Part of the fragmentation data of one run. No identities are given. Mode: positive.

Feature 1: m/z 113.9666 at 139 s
90.9488 999
112.0410 435
91.9479 239
108.9592 231
100.9458 179

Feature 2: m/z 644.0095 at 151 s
644.0147 999
602.0114 169
641.0075 159
264.9349 136
508.4342 109
508.0702 106
621.9958 99
361.2253 93
599.1828 86
579.4638 83
548.9206 79
277.7972 73
532.9482 66
559.0713 66

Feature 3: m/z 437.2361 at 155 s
437.2409 999
132.9957 104
207.0126 81
155.1033 76
392.7109 76
135.0903 64
230.9184 62
136.9239 59
339.9504 57
389.9749 57
229.0579 55
247.0197 52
388.3492 50
161.0588 47

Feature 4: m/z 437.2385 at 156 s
437.2379 999
378.6578 82
195.0921 64
335.0673 64
419.9051 64
435.2352 61
254.8348 59
392.9908 56
250.9834 54
172.9572 51
330.1828 51
393.0360 49
175.0322 43
178.0622 41

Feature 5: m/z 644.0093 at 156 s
644.0126 999
641.0027 105
641.2249 105
393.9699 95
405.9362 92
487.4222 92
348.0403 85
581.3975 85
276.8819 82
620.4974 82
262.9207 79
607.8925 79
166.0818 75
158.9580 72

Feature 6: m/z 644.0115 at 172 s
644.0104 999
519.9924 112
317.8583 109
641.5132 109
640.9974 103
159.0225 96
353.1319 93
483.9180 89
422.0022 83
570.7335 73
185.9501 69
455.1957 69
602.9182 66
304.8603 63

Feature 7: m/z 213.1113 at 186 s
213.1088 999
195.1228 130
118.1014 101
149.9385 98
111.0821 90
83.0877 74
188.9637 69
74.9771 66
209.0360 64
88.9519 56
189.9998 56
177.1120 53
84.9578 50
161.8377 45

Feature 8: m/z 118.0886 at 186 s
118.0870 999
114.0018 86
115.0050 77
115.0575 52

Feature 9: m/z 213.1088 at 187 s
213.1097 999
149.9415 335
210.9365 280
189.9877 127
133.1004 116
195.0524 106
184.9689 92
126.0424 89
148.9467 82
129.9728 75
85.9639 72
157.9723 58
177.1150 58

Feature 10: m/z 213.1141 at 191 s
145.0418 999
171.9985 901
143.9985 682
167.9155 633
84.9605 609
85.0645 609
131.9308 609
179.1060 609
195.1219 609
188.9273 536
145.0054 512
92.8986 463

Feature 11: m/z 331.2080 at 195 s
331.2087 999
241.8653 101
252.8820 90
88.0379 85
242.9441 82
203.0015 79
248.8829 79
207.1081 74
259.0905 71
269.0316 71
311.0913 71
176.0229 68
293.1724 66
293.0683 63

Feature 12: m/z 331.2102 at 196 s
331.2111 999
329.1948 109
245.1393 42
180.8742 41
208.8603 33
139.9955 32
308.2143 30
308.8930 30
317.6994 25
229.0769 21

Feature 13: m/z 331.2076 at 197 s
331.2092 999
329.1889 178
297.9848 45
251.9608 38
313.1794 32
319.2088 31
241.1163 30
262.9194 25
141.0350 22
170.9633 22
260.9969 22
279.1071 22
227.1991 20
214.9954 19

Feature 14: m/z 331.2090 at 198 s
331.2094 999
329.1936 127
275.7411 37
97.0639 24
188.9861 21
274.0268 21
309.9953 21
146.0812 18
306.2587 16
121.0129 15
171.0139 15
329.1167 14
201.0773 13
266.9570 13

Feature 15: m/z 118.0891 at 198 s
118.0863 999
104.0624 101
115.0155 77
108.9104 48

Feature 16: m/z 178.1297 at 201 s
91.0543 999
136.9276 906
174.9865 610
121.0642 592
149.0166 555
119.0437 425
139.0002 425
100.9899 370
150.0169 370
155.9724 370

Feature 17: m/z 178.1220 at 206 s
178.1244 999
119.0490 186
79.0533 95
91.0491 85
153.9828 75
160.1136 70
146.9569 67
131.0006 54
137.9250 49

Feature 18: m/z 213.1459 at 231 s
213.1452 999
195.1259 168
193.0870 101
152.9888 79
121.0951 73
95.0098 70
149.9437 67
143.9943 58

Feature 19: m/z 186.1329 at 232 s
163.1151 999
181.1252 139
164.1204 94
127.0947 71
163.9620 65
159.9893 58
129.0697 51
75.0269 46
134.9615 46
162.0086 41
181.9535 40
145.1035 36
181.0881 36
174.9873 33

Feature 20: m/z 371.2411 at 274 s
371.2397 999
347.8878 123
345.7142 119
348.9907 119
349.3742 92
355.2859 92
295.1540 89
222.0838 85
255.1246 85
369.1669 82
93.0710 78
123.0437 75
145.0093 75
222.1514 75

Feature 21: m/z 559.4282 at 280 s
175.1324 999
541.3987 988
117.0924 739
291.2231 406
101.0606 322
254.0634 281
395.8963 281
355.9293 270
507.3894 270
504.0530 260
516.0159 239
497.3268 229
214.1138 219
411.9913 219

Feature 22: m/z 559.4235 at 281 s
175.1345 999
541.4175 629
541.3796 588
117.0895 452
542.4031 435
291.2280 288
496.3607 241
117.0714 188
115.0733 159
339.2247 159
522.0002 159
371.9628 153
517.0118 141
185.1701 129

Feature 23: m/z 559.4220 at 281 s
541.3954 999
559.4182 799
233.1718 786
117.0914 715
175.1291 354
526.5331 296
115.0786 284
543.4053 277
531.8942 271
468.0983 187
176.1362 180
251.1820 168
159.1367 161
292.1484 161

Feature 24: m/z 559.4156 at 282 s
541.3908 999
175.1353 905
559.4203 562
543.3932 479
381.1592 395
331.0406 375
351.0030 375
542.4182 375
117.0891 302
271.0478 239
455.0269 239
557.3168 239
472.9652 229
538.0576 229

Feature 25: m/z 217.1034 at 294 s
217.1037 999
177.0052 122
193.0104 101
199.9812 89
208.0860 83
183.1170 78
195.0177 60
174.9608 54
80.9462 51

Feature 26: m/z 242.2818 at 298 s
161.1326 999
176.9640 999
207.1382 860
237.9920 749
167.1403 721
87.0426 694
184.1672 666
225.1212 500
183.1708 472

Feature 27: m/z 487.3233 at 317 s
487.3229 999
235.0241 101
233.1891 82
331.2118 79
409.8698 74
133.9693 65
394.1094 65
184.0933 63
334.9537 63
439.8580 63
151.1072 55
421.1285 52
437.1860 52
446.0523 52

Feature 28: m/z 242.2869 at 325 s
242.2847 999
158.9744 93
219.2036 66
205.1555 49
172.1697 44

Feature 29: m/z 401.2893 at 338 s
401.2865 999
115.9603 206
325.9990 130
133.9727 118
368.0015 112
223.9299 97
99.9928 82
98.1029 77
351.9595 77
95.0859 68
232.9695 65
164.9248 62
206.0567 56
355.9989 56

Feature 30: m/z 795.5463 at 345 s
795.5486 999
577.0646 117
761.7596 114
157.1373 99
330.0214 93
792.6022 87
392.0535 84
408.9109 72
542.2795 72
651.4207 72
199.1825 69
497.2871 69
503.8100 69
793.1392 69

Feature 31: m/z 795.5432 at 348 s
795.5443 999
791.6063 41
129.1005 37
792.5934 37
399.2742 36
717.7300 35
793.0630 33
196.9557 32
500.2562 32
503.3105 29
116.0761 28
187.1057 28
326.0880 27
608.3284 27

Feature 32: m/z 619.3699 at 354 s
540.0074 999
245.9366 318
331.9541 290
413.9729 285
477.9871 272
269.9371 269
247.9328 238
558.0211 235
290.9255 230
351.9590 225
274.9316 223
475.9887 220
393.9709 214
243.9395 212

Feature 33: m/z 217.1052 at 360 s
217.1038 999
157.9623 61
198.1848 61
74.9752 53
151.9377 41
184.9526 41
192.9632 39

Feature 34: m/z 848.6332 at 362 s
117.0916 999
175.1327 945
432.2145 945
273.0150 891
540.7726 864
793.4903 837
270.9847 783
184.0714 756
838.8892 729
80.9480 702
483.3087 702
410.1356 675
545.0364 675
145.0984 648

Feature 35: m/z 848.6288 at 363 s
848.6371 999
117.0925 300
176.1356 261
317.1146 246
801.3396 230
188.0006 200
410.1583 184
807.0161 184
285.2384 177
833.6099 177
709.0121 154
806.9144 154
240.9362 146
808.0165 138

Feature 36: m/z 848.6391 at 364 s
848.6285 999
117.0896 390
408.3089 351
175.1389 312
115.0749 281
233.1740 250
349.2530 242
810.1977 226
735.6729 219
765.1587 219
808.0139 219
209.1180 203
407.2885 203
331.2055 180

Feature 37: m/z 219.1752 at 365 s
219.1765 999
195.1154 105
161.1360 88
163.1143 88
176.9487 79
215.9805 67
165.0390 61
177.1305 53
83.0204 47

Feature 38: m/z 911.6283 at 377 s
911.6293 999
907.6602 131
728.9509 116
120.0816 107
908.6742 107
904.5398 98
891.7000 95
781.1707 89
185.0263 86
195.1073 86
291.0599 83
349.2457 83
524.0485 81
717.8453 75

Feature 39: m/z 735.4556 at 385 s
735.4528 999
244.8836 108
689.4304 105
345.9109 100
472.0398 97
522.1847 75
493.0265 72
87.0427 69
435.1195 69
508.9546 69
589.3435 69
713.3075 69
121.0948 67
716.5150 67

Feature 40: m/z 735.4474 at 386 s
735.4482 999
631.3860 162
180.1071 107
399.2315 107
399.2737 93
87.0443 90
321.2463 90
184.0721 86
503.3007 86
547.0372 80
291.1723 66
378.9990 66
385.0643 66
690.4387 66

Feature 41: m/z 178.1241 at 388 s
178.1223 999
119.0463 128
135.9261 93

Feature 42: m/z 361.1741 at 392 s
361.1775 999
359.2656 123
336.8950 96
159.0805 77
247.2398 77
169.1535 69
295.0816 60
199.0718 58
325.1968 58
341.2555 58
185.0971 55
300.8629 52
131.0485 49
183.1216 49

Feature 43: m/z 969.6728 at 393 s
969.6812 999
965.7097 176
217.9799 96
268.9921 96
212.1720 90
558.1947 90
937.9628 86
226.1606 83
195.0055 79
686.3767 79
608.7769 76
920.2628 72
198.0257 65
215.0410 65

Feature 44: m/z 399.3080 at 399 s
399.3107 999
397.3075 121
294.1330 78
167.0674 75
377.0020 62
133.9658 55
299.1635 55
393.9469 55

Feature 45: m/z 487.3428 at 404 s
450.9721 999
89.0591 944
128.9533 805
175.1493 666
445.2404 638
454.7582 527
294.9805 500
379.0713 500

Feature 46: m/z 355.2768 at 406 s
331.2985 999
332.3121 613
195.1015 330
349.3088 330
331.8727 301
313.2929 264
107.0509 254
117.0712 245
113.0853 236
266.2862 236
326.2529 236
241.2049 217
89.0392 160
161.0942 160

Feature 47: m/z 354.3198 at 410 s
131.0880 999
354.3189 922
331.3108 784
313.2931 753
332.3094 753
136.0753 415
282.2878 415
148.1079 384
290.8835 369
97.0979 323
189.0279 323
95.0165 277
147.0831 277
295.2785 261

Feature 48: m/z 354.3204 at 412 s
354.3164 999
349.3185 657
77.0038 642
331.3015 642
131.0891 485
332.3044 457
176.1547 442
313.3000 442
330.8290 414
147.0844 371
245.2345 357
118.8825 342
279.2325 342
309.2285 300

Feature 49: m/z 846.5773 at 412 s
846.5778 999
87.0428 446
805.5312 175
261.1709 143
319.2199 125
356.2592 110
515.6854 110
713.5291 98
168.9204 95
217.1814 95
787.2321 95
181.9502 89
117.0886 86
769.8872 86

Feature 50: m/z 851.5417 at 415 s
851.5328 999
848.5771 160
726.0407 122
273.0818 95
760.3099 95
806.5372 95
847.5787 95
431.2510 83
805.5137 83
451.6732 80
766.4987 80
530.1966 77
87.0410 74
362.2305 74

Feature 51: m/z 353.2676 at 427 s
353.2682 999
331.3012 476
313.2882 169
173.1491 144
332.3027 131
331.8052 99
349.3183 99
131.0909 96
351.2922 89
317.8719 86
95.0156 80
117.0739 80
147.0844 80
240.2283 80

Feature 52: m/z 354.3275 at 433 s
331.3006 999
354.3227 355
332.2935 165
117.0732 145
296.7822 139
313.2888 139
351.3114 136
107.0883 116
237.2288 114
131.0894 108
103.0565 97
310.3028 94
123.0819 91
95.0155 88

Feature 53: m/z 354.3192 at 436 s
331.3034 999
354.3210 274
332.3020 261
313.2892 255
131.0877 194
77.0063 178
85.0982 105
145.1049 95
314.3021 95
117.0750 92
305.2175 86
89.0417 77
86.1040 74
105.0694 71

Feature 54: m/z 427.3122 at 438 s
83.0841 999
177.1636 999
425.2860 857
336.3362 750
300.2003 714
411.2722 642
277.2195 571

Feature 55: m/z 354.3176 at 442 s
331.3023 999
332.3031 305
313.2917 285
354.3159 250
117.0759 173
113.0780 143
95.0177 129
338.3345 112
145.1054 99
97.1010 93
349.3190 93
113.9670 91
132.0957 88
183.1611 88

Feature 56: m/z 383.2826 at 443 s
381.3297 999
205.1956 824
85.1004 799
309.9429 799
368.1852 749
87.0446 699
135.8231 674
359.9739 574
309.2207 549
381.2139 549
366.3604 524
341.8002 475
336.3224 450
338.3326 450

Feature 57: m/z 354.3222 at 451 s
331.3019 999
354.3241 549
117.0727 196
313.2912 185
314.2977 185
332.3090 172
121.0656 155
331.2706 148
109.0986 141
90.0439 106
93.0332 103
76.9937 93
131.0889 89
285.1799 89

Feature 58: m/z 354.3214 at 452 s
331.3031 999
354.3202 589
313.2951 271
75.0274 244
77.0086 197
131.0873 163
350.3115 145
93.0333 139
179.0645 123
89.0437 99
115.0561 99
199.1493 99
289.2567 99
295.2752 92

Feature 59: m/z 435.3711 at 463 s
98.9846 999
417.2678 109
267.1667 83
300.1911 70
180.9790 67
197.0096 61
116.9970 56
433.2975 45

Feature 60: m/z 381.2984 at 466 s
381.2933 999
338.3392 103
279.1118 86
379.2893 73
360.3225 70
379.2176 65
376.9276 59
128.1048 57
339.1252 54
363.3115 54
310.8427 46
261.1839 43

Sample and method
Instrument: maXis
Study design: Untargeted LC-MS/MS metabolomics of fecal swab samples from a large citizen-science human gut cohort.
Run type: blank
Project: AmericanGut3K dataset
Repository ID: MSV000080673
